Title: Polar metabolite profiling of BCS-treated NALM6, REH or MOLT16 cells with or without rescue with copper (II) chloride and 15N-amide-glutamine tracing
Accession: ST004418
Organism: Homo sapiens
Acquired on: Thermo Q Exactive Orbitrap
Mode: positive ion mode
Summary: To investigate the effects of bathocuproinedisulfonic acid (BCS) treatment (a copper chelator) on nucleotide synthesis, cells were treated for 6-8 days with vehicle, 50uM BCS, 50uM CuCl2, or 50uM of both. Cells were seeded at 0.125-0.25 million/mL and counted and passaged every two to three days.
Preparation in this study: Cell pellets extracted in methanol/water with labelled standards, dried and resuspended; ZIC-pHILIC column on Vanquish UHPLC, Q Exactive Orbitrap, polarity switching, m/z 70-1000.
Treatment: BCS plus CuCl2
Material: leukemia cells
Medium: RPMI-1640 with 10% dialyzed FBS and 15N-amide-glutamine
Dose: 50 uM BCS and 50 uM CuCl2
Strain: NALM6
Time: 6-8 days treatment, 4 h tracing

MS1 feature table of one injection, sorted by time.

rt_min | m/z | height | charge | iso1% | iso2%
2.68 | 294.053 | 6.4e5 | - | - | -
2.68 | 86.079 | 5.6e5 | - | - | -
2.68 | 168.123 | 4.8e5 | - | - | -
2.68 | 543.066 | 2.4e5 | - | - | -
2.68 | 85.040 | 2.1e5 | - | - | -
2.68 | 351.081 | 1.7e5 | - | - | -
2.68 | 164.067 | 1.5e5 | - | - | -
2.68 | 101.035 | 1.3e5 | - | - | -
2.68 | 172.141 | 1.1e5 | - | - | -
2.68 | 305.249 | 1.0e5 | - | - | -
2.68 | 217.119 | 9.7e4 | - | - | -
2.68 | 142.086 | 8.4e4 | - | - | -
2.68 | 295.091 | 7.8e4 | - | - | -
2.68 | 194.118 | 7.0e4 | - | - | -
2.68 | 72.044 | 6.6e4 | - | - | -
2.71 | 89.060 | 1.7e5 | - | - | -
2.71 | 225.196 | 8.2e4 | - | - | -
2.71 | 119.060 | 7.1e4 | - | - | -
2.73 | 170.045 | 5.4e5 | - | - | -
2.73 | 130.086 | 4.1e5 | - | - | -
2.73 | 152.118 | 1.6e5 | - | - | -
2.73 | 179.129 | 1.5e5 | - | - | -
2.73 | 169.097 | 1.5e5 | - | - | -
2.73 | 183.124 | 1.2e5 | - | - | -
2.73 | 206.140 | 1.0e5 | - | - | -
2.73 | 189.114 | 8.4e4 | - | - | -
2.73 | 294.115 | 8.2e4 | - | - | -
2.73 | 156.102 | 7.5e4 | - | - | -
2.73 | 300.288 | 7.5e4 | - | - | -
2.73 | 793.551 | 7.3e4 | - | - | -
2.73 | 205.086 | 7.2e4 | - | - | -
2.76 | 136.100 | 9.5e4 | - | - | -
2.78 | 298.095 | 8.1e5 | 1 | 11 | 74
2.78 | 624.028 | 3.7e5 | 1 | 38 | 56
2.78 | 299.085 | 1.3e5 | - | - | -
2.78 | 323.086 | 1.2e5 | - | - | -
2.78 | 175.090 | 7.3e4 | - | - | -
2.81 | 227.066 | 4.5e5 | - | - | -
2.81 | 188.056 | 3.0e5 | - | - | -
2.81 | 191.093 | 1.2e5 | - | - | -
2.81 | 120.068 | 1.1e5 | - | - | -
2.81 | 233.914 | 1.1e5 | - | - | -
2.81 | 196.080 | 7.7e4 | - | - | -
2.83 | 124.063 | 9.6e4 | - | - | -
2.86 | 208.154 | 1.3e5 | - | - | -
2.86 | 103.955 | 1.1e5 | - | - | -
2.86 | 102.128 | 7.8e4 | - | - | -
2.91 | 183.077 | 5.3e5 | - | - | -
2.91 | 337.102 | 1.2e5 | - | - | -
2.91 | 235.913 | 8.5e4 | - | - | -
2.93 | 470.067 | 2.8e5 | - | - | -
2.93 | 201.087 | 2.4e5 | - | - | -
2.93 | 197.092 | 2.0e5 | - | - | -
2.93 | 192.069 | 2.0e5 | - | - | -
2.93 | 283.091 | 1.2e5 | - | - | -
2.96 | 256.092 | 3.5e5 | - | - | -
2.96 | 134.081 | 2.7e5 | - | - | -
2.96 | 355.062 | 1.7e5 | - | - | -
2.96 | 475.073 | 1.3e5 | - | - | -
2.96 | 164.143 | 1.0e5 | - | - | -
2.96 | 234.077 | 9.3e4 | - | - | -
2.96 | 355.112 | 9.2e4 | - | - | -
2.96 | 336.325 | 9.0e4 | - | - | -
2.96 | 225.087 | 8.8e4 | - | - | -
2.98 | 323.032 | 1.5e5 | - | - | -
2.98 | 336.064 | 1.0e5 | - | - | -
2.98 | 554.105 | 9.9e4 | - | - | -
2.98 | 446.992 | 9.3e4 | - | - | -
2.98 | 269.076 | 8.1e4 | - | - | -
2.98 | 84.064 | 6.8e4 | - | - | -
3.01 | 341.042 | 4.9e5 | - | - | -
3.01 | 144.066 | 2.1e5 | - | - | -
3.01 | 200.056 | 2.1e5 | - | - | -
3.01 | 418.023 | 1.9e5 | - | - | -
3.01 | 396.084 | 1.2e5 | - | - | -
3.01 | 363.024 | 9.5e4 | - | - | -
3.01 | 761.986 | 7.8e4 | - | - | -
3.01 | 419.015 | 6.9e4 | - | - | -
3.03 | 167.093 | 3.4e5 | - | - | -
3.03 | 202.180 | 2.2e5 | - | - | -
3.03 | 142.123 | 1.6e5 | - | - | -
3.03 | 172.072 | 1.5e5 | - | - | -
3.03 | 188.128 | 1.1e5 | - | - | -
3.03 | 90.055 | 1.1e5 | - | - | -
3.03 | 155.129 | 8.0e4 | - | - | -
3.03 | 216.123 | 7.3e4 | - | - | -
3.06 | 114.055 | 1.7e5 | - | - | -
3.06 | 229.154 | 8.3e4 | - | - | -
3.08 | 102.128 | 8.4e4 | - | - | -
3.08 | 113.964 | 8.1e4 | - | - | -
3.08 | 191.093 | 7.8e4 | - | - | -
3.08 | 208.016 | 6.5e4 | - | - | -
3.10 | 170.118 | 2.7e5 | - | - | -
3.10 | 271.091 | 2.4e5 | - | - | -
3.10 | 148.097 | 1.1e5 | - | - | -
3.10 | 114.066 | 9.5e4 | - | - | -
3.10 | 296.059 | 9.3e4 | - | - | -
3.10 | 196.120 | 6.5e4 | - | - | -
3.13 | 132.066 | 4.1e5 | - | - | -
3.13 | 246.169 | 3.6e5 | - | - | -
3.13 | 156.066 | 3.3e5 | - | - | -
3.13 | 218.083 | 1.0e5 | - | - | -
3.13 | 160.060 | 8.1e4 | - | - | -
3.13 | 115.050 | 6.9e4 | - | - | -
3.13 | 141.102 | 6.8e4 | - | - | -
3.13 | 112.039 | 6.7e4 | - | - | -
3.13 | 352.058 | 6.6e4 | - | - | -
3.15 | 128.118 | 8.1e5 | - | - | -
3.15 | 119.082 | 3.2e5 | - | - | -
3.15 | 332.330 | 2.4e5 | - | - | -
3.15 | 444.378 | 1.5e5 | - | - | -
3.15 | 86.084 | 1.5e5 | - | - | -
3.15 | 183.124 | 8.8e4 | - | - | -
3.15 | 194.118 | 7.9e4 | - | - | -
3.15 | 775.634 | 7.5e4 | - | - | -
3.18 | 161.165 | 9.0e4 | - | - | -
3.18 | 506.256 | 8.1e4 | - | - | -
3.18 | 268.959 | 7.9e4 | - | - | -
3.18 | 175.090 | 7.6e4 | - | - | -
3.18 | 172.061 | 7.2e4 | - | - | -
3.23 | 266.112 | 7.6e4 | - | - | -
3.23 | 120.044 | 6.7e4 | - | - | -
3.25 | 303.070 | 1.3e5 | - | - | -
3.25 | 156.113 | 7.5e4 | - | - | -
3.25 | 217.070 | 7.0e4 | - | - | -
3.25 | 140.071 | 6.6e4 | - | - | -
3.28 | 147.077 | 1.3e5 | - | - | -
3.28 | 86.096 | 9.5e4 | - | - | -
3.28 | 754.564 | 7.4e4 | - | - | -
3.28 | 229.118 | 6.5e4 | - | - | -
3.30 | 126.055 | 2.0e5 | - | - | -
3.30 | 243.111 | 2.0e5 | - | - | -
3.33 | 166.098 | 7.2e5 | - | - | -
3.33 | 86.079 | 3.2e5 | - | - | -
3.33 | 207.074 | 2.3e5 | - | - | -
3.33 | 498.879 | 2.3e5 | - | - | -
3.33 | 139.087 | 2.0e5 | - | - | -
3.33 | 100.063 | 1.5e5 | - | - | -
3.33 | 445.108 | 1.0e5 | - | - | -
3.33 | 681.478 | 8.4e4 | - | - | -
3.33 | 158.118 | 8.3e4 | - | - | -
3.33 | 200.092 | 6.5e4 | - | - | -
3.35 | 329.096 | 1.1e5 | - | - | -
3.35 | 484.900 | 1.0e5 | - | - | -
3.35 | 311.086 | 8.1e4 | - | - | -
3.38 | 239.175 | 1.0e5 | - | - | -
3.38 | 472.915 | 9.5e4 | - | - | -
3.38 | 518.257 | 8.2e4 | - | - | -
3.40 | 482.905 | 5.0e5 | - | - | -
3.40 | 159.077 | 3.2e5 | - | - | -
3.40 | 222.097 | 1.9e5 | - | - | -
3.40 | 204.123 | 1.8e5 | - | - | -
3.40 | 373.122 | 1.6e5 | - | - | -
3.40 | 316.065 | 1.3e5 | - | - | -
3.40 | 186.090 | 7.8e4 | - | - | -
3.40 | 203.062 | 6.7e4 | - | - | -
3.40 | 271.044 | 6.5e4 | - | - | -
3.43 | 306.081 | 3.2e5 | - | - | -
3.43 | 910.847 | 3.2e5 | - | - | -
3.43 | 288.070 | 3.0e5 | - | - | -
3.43 | 100.039 | 1.8e5 | - | - | -
3.43 | 88.022 | 1.4e5 | - | - | -
3.43 | 907.887 | 1.2e5 | - | - | -
3.43 | 187.072 | 9.2e4 | - | - | -
3.43 | 740.519 | 6.5e4 | - | - | -
3.45 | 152.071 | 5.0e5 | - | - | -
3.45 | 142.050 | 2.5e5 | - | - | -
3.45 | 153.066 | 1.3e5 | - | - | -
3.45 | 912.844 | 1.2e5 | - | - | -
3.45 | 218.066 | 1.2e5 | - | - | -
3.45 | 185.084 | 9.7e4 | - | - | -
3.45 | 196.061 | 8.1e4 | - | - | -
3.45 | 146.118 | 7.9e4 | - | - | -
3.48 | 277.218 | 1.7e5 | - | - | -
3.48 | 134.060 | 1.2e5 | - | - | -
3.48 | 483.908 | 9.4e4 | - | - | -
3.50 | 113.073 | 1.4e5 | - | - | -
3.50 | 302.242 | 8.4e4 | - | - | -
3.50 | 165.066 | 7.5e4 | - | - | -
3.50 | 270.096 | 6.6e4 | - | - | -
3.52 | 468.902 | 3.2e5 | - | - | -
3.52 | 905.891 | 2.5e5 | 1 | 51 | -
3.52 | 894.847 | 2.2e5 | - | - | -
3.52 | 721.503 | 1.9e5 | - | - | -
3.52 | 911.849 | 1.2e5 | - | - | -
3.52 | 316.040 | 1.2e5 | - | - | -
3.52 | 900.856 | 1.0e5 | - | - | -
3.52 | 664.455 | 1.0e5 | - | - | -
3.52 | 289.072 | 8.3e4 | - | - | -
3.52 | 234.011 | 7.3e4 | - | - | -
3.52 | 225.087 | 6.5e4 | - | - | -
3.55 | 127.087 | 7.9e5 | - | - | -
3.55 | 150.055 | 1.8e5 | - | - | -
3.55 | 124.039 | 1.6e5 | - | - | -
3.55 | 599.057 | 1.5e5 | - | - | -
3.55 | 182.066 | 1.4e5 | - | - | -
3.55 | 896.845 | 1.1e5 | - | - | -
3.55 | 72.081 | 8.2e4 | - | - | -
3.57 | 269.045 | 4.2e5 | - | - | -
3.57 | 235.007 | 3.0e5 | - | - | -
3.57 | 199.984 | 2.0e5 | - | - | -
3.57 | 667.009 | 1.9e5 | - | - | -
3.57 | 532.015 | 1.4e5 | - | - | -
3.57 | 572.008 | 1.1e5 | - | - | -
3.57 | 502.244 | 8.6e4 | - | - | -
3.57 | 252.033 | 7.4e4 | - | - | -
3.57 | 385.047 | 7.2e4 | - | - | -
3.60 | 131.034 | 7.6e5 | - | - | -
3.60 | 214.071 | 1.9e5 | - | - | -
3.60 | 118.123 | 1.2e5 | - | - | -
3.60 | 268.049 | 9.6e4 | - | - | -
3.60 | 328.108 | 8.4e4 | - | - | -
3.60 | 548.011 | 7.8e4 | - | - | -
3.60 | 533.995 | 7.5e4 | - | - | -
3.60 | 97.102 | 7.4e4 | - | - | -
3.60 | 153.091 | 6.6e4 | - | - | -
3.62 | 174.076 | 4.2e5 | - | - | -
3.62 | 279.057 | 2.4e5 | - | - | -
3.62 | 164.055 | 2.2e5 | - | - | -
3.62 | 461.358 | 1.8e5 | - | - | -
3.62 | 234.133 | 1.2e5 | - | - | -
3.62 | 201.024 | 1.1e5 | - | - | -
3.62 | 104.107 | 9.7e4 | - | - | -
3.62 | 722.506 | 9.1e4 | - | - | -
3.62 | 270.315 | 9.0e4 | - | - | -
3.62 | 537.193 | 8.7e4 | - | - | -
3.62 | 280.099 | 6.6e4 | - | - | -
3.65 | 186.076 | 4.3e5 | - | - | -
3.65 | 199.027 | 2.6e5 | - | - | -
3.65 | 115.039 | 1.6e5 | - | - | -
3.65 | 523.956 | 1.5e5 | - | - | -
3.65 | 181.016 | 9.7e4 | - | - | -
3.65 | 260.075 | 8.4e4 | - | - | -
3.65 | 230.175 | 8.0e4 | - | - | -
3.65 | 157.170 | 7.5e4 | - | - | -
3.65 | 172.116 | 7.1e4 | - | - | -
3.67 | 262.091 | 1.5e5 | - | - | -
3.67 | 807.568 | 7.6e4 | - | - | -
3.69 | 846.898 | 4.2e5 | 1 | 38 | 28
3.69 | 243.097 | 3.9e5 | - | - | -
3.69 | 369.001 | 1.9e5 | - | - | -
3.69 | 128.071 | 1.2e5 | - | - | -
3.69 | 359.107 | 1.2e5 | - | - | -
3.69 | 160.061 | 8.6e4 | - | - | -
3.69 | 344.226 | 6.5e4 | - | - | -
3.72 | 219.057 | 1.1e5 | - | - | -
3.74 | 99.075 | 1.4e5 | - | - | -
3.74 | 99.079 | 9.2e4 | - | - | -
3.74 | 283.078 | 7.7e4 | - | - | -
3.74 | 156.102 | 7.7e4 | - | - | -
3.77 | 259.080 | 1.4e5 | - | - | -
3.77 | 284.294 | 1.0e5 | - | - | -
3.77 | 205.086 | 8.9e4 | - | - | -
3.79 | 213.087 | 5.0e5 | - | - | -
3.79 | 86.079 | 3.0e5 | - | - | -
3.79 | 100.063 | 1.8e5 | - | - | -
3.79 | 214.090 | 1.7e5 | - | - | -
3.79 | 76.039 | 1.2e5 | - | - | -
3.79 | 337.101 | 6.6e4 | - | - | -
3.82 | 449.967 | 3.3e5 | 1 | 19 | -
3.82 | 446.002 | 2.7e5 | - | - | -
3.82 | 245.113 | 6.6e4 | - | - | -
3.84 | 216.106 | 8.8e4 | - | - | -
3.86 | 230.065 | 1.9e5 | - | - | -
3.86 | 234.097 | 9.1e4 | - | - | -
3.86 | 306.005 | 6.6e4 | - | - | -
3.89 | 342.026 | 3.5e5 | - | - | -
3.89 | 252.107 | 3.0e5 | - | - | -
3.89 | 359.053 | 2.7e5 | - | - | -
3.89 | 324.016 | 2.6e5 | - | - | -
3.89 | 487.005 | 1.4e5 | - | - | -
3.89 | 255.097 | 1.3e5 | - | - | -
3.91 | 150.113 | 1.5e5 | - | - | -
3.91 | 227.103 | 1.3e5 | - | - | -
3.91 | 111.493 | 1.0e5 | - | - | -
3.91 | 125.084 | 8.3e4 | - | - | -
3.96 | 171.077 | 7.5e5 | - | - | -
3.96 | 428.949 | 1.3e5 | - | - | -
3.96 | 257.090 | 7.7e4 | - | - | -
3.96 | 341.096 | 6.6e4 | - | - | -
3.99 | 445.944 | 4.3e5 | - | - | -
3.99 | 206.083 | 1.1e5 | - | - | -
3.99 | 307.266 | 6.6e4 | - | - | -
4.01 | 104.071 | 3.2e5 | - | - | -
4.01 | 446.018 | 1.4e5 | - | - | -
4.03 | 449.980 | 1.1e5 | - | - | -
4.03 | 187.072 | 8.3e4 | - | - | -
4.03 | 284.059 | 7.2e4 | - | - | -
4.03 | 235.007 | 7.1e4 | - | - | -
4.06 | 155.045 | 1.5e5 | - | - | -
4.08 | 396.197 | 7.0e4 | - | - | -
4.11 | 841.942 | 6.8e5 | 1 | 41 | 33
4.11 | 445.935 | 1.7e5 | - | - | -
4.11 | 90.108 | 8.8e4 | - | - | -
4.11 | 257.090 | 7.2e4 | - | - | -
4.16 | 162.076 | 6.1e5 | - | - | -
4.16 | 153.114 | 5.9e5 | - | - | -
4.16 | 112.087 | 5.8e5 | - | - | -
4.16 | 128.118 | 5.7e5 | - | - | -
4.16 | 111.092 | 4.1e5 | - | - | -
4.16 | 110.071 | 3.9e5 | - | - | -
4.16 | 112.039 | 1.6e5 | - | - | -
4.16 | 192.124 | 1.4e5 | - | - | -
4.16 | 420.317 | 1.3e5 | - | - | -
4.16 | 99.092 | 1.1e5 | - | - | -
4.16 | 483.043 | 1.0e5 | - | - | -
4.16 | 167.129 | 1.0e5 | - | - | -
4.16 | 139.053 | 9.0e4 | - | - | -
4.16 | 152.118 | 6.8e4 | - | - | -
4.18 | 137.059 | 3.6e5 | - | - | -
4.18 | 294.115 | 7.7e4 | - | - | -
4.20 | 157.097 | 2.7e5 | - | - | -
4.20 | 237.196 | 6.6e4 | - | - | -
4.23 | 85.040 | 9.1e4 | - | - | -
4.23 | 115.050 | 7.8e4 | - | - | -
4.23 | 258.073 | 7.1e4 | - | - | -
4.25 | 413.982 | 2.4e5 | - | - | -
4.25 | 303.070 | 1.4e5 | - | - | -
4.28 | 125.071 | 7.3e5 | - | - | -
4.28 | 284.069 | 7.3e5 | - | - | -
4.28 | 414.034 | 2.2e5 | - | - | -
4.28 | 217.082 | 1.8e5 | - | - | -
4.28 | 199.072 | 9.7e4 | - | - | -
4.28 | 93.021 | 7.7e4 | - | - | -
4.28 | 435.938 | 7.5e4 | - | - | -
4.28 | 90.547 | 7.0e4 | - | - | -
4.30 | 139.050 | 2.6e5 | - | - | -
4.30 | 446.003 | 1.9e5 | - | - | -
4.33 | 210.134 | 1.2e5 | - | - | -
4.33 | 135.102 | 6.7e4 | - | - | -
4.35 | 122.097 | 6.5e5 | - | - | -
4.35 | 87.092 | 5.9e5 | - | - | -
4.35 | 123.079 | 1.4e5 | - | - | -
4.35 | 127.039 | 1.4e5 | - | - | -
4.35 | 90.108 | 1.2e5 | - | - | -
4.37 | 281.098 | 8.0e4 | - | - | -
4.40 | 218.138 | 1.7e5 | - | - | -
4.40 | 355.004 | 7.1e4 | - | - | -
4.42 | 396.960 | 1.7e5 | - | - | -
4.42 | 335.005 | 8.4e4 | - | - | -
4.42 | 283.092 | 8.0e4 | - | - | -
4.42 | 241.081 | 7.6e4 | - | - | -
4.45 | 113.071 | 6.0e5 | - | - | -
4.45 | 286.091 | 1.4e5 | - | - | -
4.45 | 259.092 | 1.2e5 | - | - | -
4.47 | 245.095 | 2.9e5 | 1 | 17 | -
4.47 | 241.154 | 1.9e5 | - | - | -
4.47 | 158.190 | 1.3e5 | - | - | -
4.47 | 114.066 | 7.3e4 | - | - | -
4.47 | 229.154 | 6.6e4 | - | - | -
4.50 | 128.034 | 1.0e5 | - | - | -
4.52 | 278.086 | 1.9e5 | - | - | -
4.52 | 244.081 | 7.4e4 | - | - | -
4.54 | 284.069 | 7.9e5 | - | - | -
4.54 | 126.103 | 4.7e5 | - | - | -
4.54 | 128.118 | 3.7e5 | - | - | -
4.54 | 87.092 | 3.1e5 | - | - | -
4.54 | 271.044 | 7.9e4 | - | - | -
4.54 | 492.985 | 6.7e4 | - | - | -
4.57 | 89.997 | 6.1e5 | - | - | -
4.57 | 111.092 | 4.3e5 | - | - | -
4.57 | 73.076 | 3.8e5 | - | - | -
4.57 | 145.097 | 1.8e5 | - | - | -
4.57 | 380.983 | 8.9e4 | - | - | -
4.57 | 381.990 | 8.2e4 | - | - | -
4.57 | 366.074 | 6.7e4 | - | - | -
4.59 | 576.004 | 1.3e5 | - | - | -
4.62 | 491.983 | 2.5e5 | - | - | -
4.62 | 227.085 | 8.3e4 | - | - | -
4.62 | 306.081 | 6.9e4 | - | - | -
4.64 | 157.061 | 2.3e5 | - | - | -
4.64 | 158.045 | 1.3e5 | - | - | -
4.64 | 165.066 | 8.2e4 | - | - | -
4.64 | 347.107 | 7.6e4 | - | - | -
4.64 | 90.218 | 7.0e4 | - | - | -
4.64 | 193.090 | 6.7e4 | - | - | -
4.64 | 403.004 | 6.6e4 | - | - | -
4.66 | 151.098 | 6.0e5 | - | - | -
4.66 | 136.087 | 5.2e5 | - | - | -
4.66 | 97.076 | 4.8e5 | - | - | -
4.66 | 154.098 | 4.4e5 | - | - | -
4.66 | 179.093 | 3.7e5 | - | - | -
4.66 | 138.103 | 3.0e5 | - | - | -
4.66 | 175.098 | 2.7e5 | - | - | -
4.66 | 155.093 | 2.7e5 | - | - | -
4.66 | 169.108 | 2.6e5 | - | - | -
4.66 | 181.109 | 2.4e5 | - | - | -
4.66 | 150.103 | 2.4e5 | - | - | -
4.66 | 193.109 | 2.2e5 | - | - | -
4.66 | 142.098 | 2.1e5 | - | - | -
4.66 | 194.104 | 2.1e5 | - | - | -
4.66 | 148.087 | 2.1e5 | - | - | -
4.66 | 167.093 | 2.0e5 | - | - | -
4.66 | 309.064 | 1.8e5 | - | - | -
4.66 | 170.093 | 1.8e5 | - | - | -
4.66 | 161.082 | 1.8e5 | - | - | -
4.66 | 123.067 | 1.8e5 | - | - | -
4.66 | 217.119 | 1.8e5 | - | - | -
4.66 | 115.087 | 1.7e5 | - | - | -
4.66 | 208.119 | 1.6e5 | - | - | -
